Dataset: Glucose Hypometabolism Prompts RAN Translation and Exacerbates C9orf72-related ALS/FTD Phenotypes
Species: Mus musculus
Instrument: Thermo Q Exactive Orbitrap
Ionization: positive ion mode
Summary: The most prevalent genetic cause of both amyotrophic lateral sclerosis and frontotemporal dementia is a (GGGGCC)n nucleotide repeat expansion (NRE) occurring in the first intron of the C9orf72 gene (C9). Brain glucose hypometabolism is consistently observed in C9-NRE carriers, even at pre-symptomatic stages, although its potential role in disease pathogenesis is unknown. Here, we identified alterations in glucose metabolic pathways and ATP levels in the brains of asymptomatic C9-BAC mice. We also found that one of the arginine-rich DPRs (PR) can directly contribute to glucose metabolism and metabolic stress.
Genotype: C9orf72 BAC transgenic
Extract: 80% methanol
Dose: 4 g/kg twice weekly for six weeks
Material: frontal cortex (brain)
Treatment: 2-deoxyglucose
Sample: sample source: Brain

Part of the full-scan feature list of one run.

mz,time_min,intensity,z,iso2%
97.039,8.31,4.3e4,-,-
688.153,8.33,2.4e5,1,-
104.094,8.33,1.5e5,-,-
310.094,8.33,1.3e5,-,-
104.118,8.33,1.0e5,-,-
104.080,8.33,1.0e5,-,-
104.084,8.33,8.6e4,-,-
146.018,8.33,4.5e4,-,-
333.060,8.33,3.6e4,-,-
292.070,8.33,2.7e4,-,-
104.114,8.35,2.1e5,-,-
225.071,8.35,1.5e5,-,-
139.017,8.35,1.2e5,-,-
104.129,8.35,7.7e4,-,-
104.075,8.35,5.0e4,-,-
104.139,8.35,4.7e4,-,-
243.182,8.35,4.3e4,-,-
104.222,8.35,3.9e4,-,-
179.994,8.35,3.8e4,-,-
164.037,8.37,7.2e4,-,-
184.045,8.37,4.1e4,-,-
191.146,8.37,3.6e4,-,-
119.060,8.37,3.4e4,-,-
98.060,8.37,2.3e4,-,-
104.115,8.39,1.7e5,-,-
332.076,8.39,1.1e5,-,-
166.051,8.39,9.6e4,-,-
274.091,8.39,5.6e4,-,-
631.119,8.39,4.9e4,-,-
164.091,8.39,4.5e4,-,-
126.066,8.39,3.7e4,-,-
566.289,8.39,3.0e4,-,-
238.030,8.39,2.7e4,-,-
166.086,8.41,2.2e5,-,-
359.102,8.41,1.0e5,-,-
197.004,8.41,1.0e5,-,-
324.127,8.41,8.4e4,-,-
269.043,8.41,7.8e4,-,-
191.102,8.41,7.0e4,-,-
215.063,8.41,5.8e4,-,-
207.077,8.41,4.9e4,-,-
347.154,8.41,4.7e4,-,-
161.091,8.41,4.5e4,-,-
392.151,8.41,4.5e4,-,-
180.978,8.41,2.9e4,-,-
515.213,8.41,2.5e4,-,-
190.143,8.43,3.2e5,-,-
174.013,8.43,7.5e4,-,-
250.050,8.43,7.0e4,-,-
104.121,8.43,6.6e4,-,-
291.025,8.43,5.6e4,-,-
346.109,8.43,4.8e4,-,-
215.039,8.43,4.7e4,-,-
226.090,8.43,4.5e4,-,-
292.101,8.43,4.4e4,-,-
325.037,8.43,3.6e4,-,-
89.071,8.43,2.9e4,-,-
150.091,8.43,2.8e4,-,-
304.174,8.43,2.7e4,-,-
161.070,8.43,2.7e4,-,-
345.045,8.43,2.5e4,-,-
304.007,8.43,2.5e4,-,-
145.985,8.43,2.4e4,-,-
234.076,8.45,3.4e5,-,-
141.065,8.45,1.9e5,-,-
263.052,8.45,1.8e5,-,-
175.022,8.45,1.3e5,-,-
372.317,8.45,1.2e5,-,-
104.992,8.45,9.2e4,-,-
227.113,8.45,7.0e4,-,-
169.097,8.45,5.1e4,-,-
207.080,8.45,3.8e4,-,-
369.136,8.45,3.8e4,-,-
393.296,8.45,3.3e4,-,-
493.232,8.45,2.9e4,-,-
537.164,8.45,2.7e4,-,-
189.123,8.47,2.4e5,-,-
310.175,8.47,1.8e5,-,-
208.074,8.47,7.5e4,-,-
369.212,8.47,6.9e4,-,-
172.115,8.47,6.4e4,-,-
178.107,8.47,5.7e4,-,-
387.123,8.47,5.7e4,-,-
125.107,8.47,4.9e4,-,-
140.070,8.47,4.8e4,-,-
343.085,8.47,4.4e4,-,-
400.242,8.47,3.3e4,-,-
310.070,8.47,3.2e4,-,-
187.180,8.47,3.2e4,-,-
349.168,8.49,3.5e5,-,-
146.081,8.49,3.5e5,-,-
179.063,8.49,5.8e4,-,-
329.004,8.49,5.6e4,-,-
162.067,8.49,4.6e4,-,-
128.070,8.51,1.0e5,-,-
323.064,8.51,8.6e4,-,-
206.991,8.51,6.9e4,-,-
219.133,8.53,2.3e4,-,-
184.094,8.55,2.6e5,-,-
182.117,8.55,1.2e5,-,-
212.127,8.57,1.8e5,-,-
84.044,8.57,4.0e4,-,-
147.117,8.59,1.9e5,-,-
107.966,8.59,7.1e4,-,-
88.075,8.61,1.1e5,-,-
245.179,8.63,2.0e5,-,-
221.185,8.63,1.1e5,-,-
113.107,8.63,6.2e4,-,-
143.117,8.63,2.4e4,-,-
327.007,8.65,6.9e4,-,-
206.027,8.65,6.7e4,-,-
124.075,8.67,1.2e5,-,-
262.981,8.67,1.0e5,-,-
182.031,8.69,2.2e5,-,-
128.953,8.69,1.7e5,-,-
104.115,8.69,1.7e5,-,-
189.086,8.71,2.9e5,-,-
162.105,8.71,2.8e5,-,-
211.068,8.71,2.3e5,-,-
122.071,8.71,1.1e5,-,-
181.162,8.71,9.8e4,-,-
137.079,8.71,6.9e4,-,-
149.117,8.71,6.6e4,-,-
343.056,8.71,6.5e4,-,-
421.200,8.71,4.5e4,-,-
208.990,8.71,3.9e4,-,-
147.117,8.73,1.9e5,-,-
223.057,8.73,1.5e5,-,-
106.045,8.73,5.2e4,-,-
207.077,8.73,4.6e4,-,-
112.039,8.73,3.9e4,-,-
230.230,8.73,3.8e4,-,-
150.112,8.73,3.7e4,-,-
144.101,8.75,1.9e5,-,-
217.154,8.75,1.7e5,-,-
119.049,8.75,1.3e5,-,-
227.085,8.75,1.1e5,-,-
144.047,8.75,7.2e4,-,-
443.182,8.75,6.3e4,-,-
299.117,8.75,5.2e4,-,-
162.124,8.75,5.0e4,-,-
167.012,8.75,4.5e4,-,-
171.076,8.75,4.3e4,-,-
104.086,8.75,4.3e4,-,-
223.107,8.77,1.2e5,-,-
139.017,8.77,1.2e5,-,-
229.079,8.77,1.2e5,-,-
180.044,8.77,1.1e5,-,-
242.052,8.77,7.4e4,-,-
280.048,8.77,7.2e4,-,-
164.070,8.77,5.9e4,-,-
108.068,8.77,4.5e4,-,-
321.075,8.77,4.3e4,-,-
308.047,8.77,3.6e4,-,-
111.091,8.77,3.1e4,-,-
116.107,8.79,4.5e5,-,-
200.022,8.79,2.8e5,-,-
226.044,8.79,2.2e5,1,-
162.106,8.79,2.1e5,-,-
123.044,8.79,2.0e5,-,-
147.044,8.79,1.3e5,-,-
220.117,8.79,7.8e4,-,-
118.065,8.79,7.7e4,-,-
183.061,8.79,6.9e4,-,-
261.144,8.79,6.3e4,-,-
129.102,8.79,5.5e4,-,-
104.129,8.79,5.3e4,-,-
201.086,8.79,5.3e4,-,-
145.133,8.79,5.0e4,-,-
156.101,8.79,4.8e4,-,-
155.053,8.79,4.8e4,-,-
302.030,8.79,3.9e4,-,-
384.033,8.79,3.1e4,-,-
242.018,8.79,2.9e4,-,-
183.077,8.79,2.9e4,-,-
151.075,8.79,2.8e4,-,-
331.160,8.79,2.5e4,-,-
185.021,8.81,8.0e4,-,-
357.212,8.81,7.3e4,-,-
164.143,8.81,4.7e4,-,-
230.139,8.81,3.7e4,-,-
226.090,8.81,3.1e4,-,-
296.134,8.81,3.0e4,-,-
118.122,8.81,2.9e4,-,-
227.069,8.81,2.9e4,-,-
267.107,8.81,2.5e4,-,-
232.169,8.81,2.5e4,-,-
208.039,8.81,2.3e4,-,-
224.087,8.81,2.3e4,-,-
206.077,8.84,4.7e5,1,-
162.095,8.84,2.2e5,1,-
670.355,8.84,1.2e5,2,-
257.123,8.84,3.8e4,-,-
246.144,8.84,3.4e4,-,-
158.012,8.84,2.8e4,-,-
260.043,8.84,2.7e4,-,-
144.065,8.86,3.9e5,1,-
132.076,8.86,2.9e5,-,-
244.094,8.86,1.4e5,-,-
183.073,8.86,8.4e4,-,-
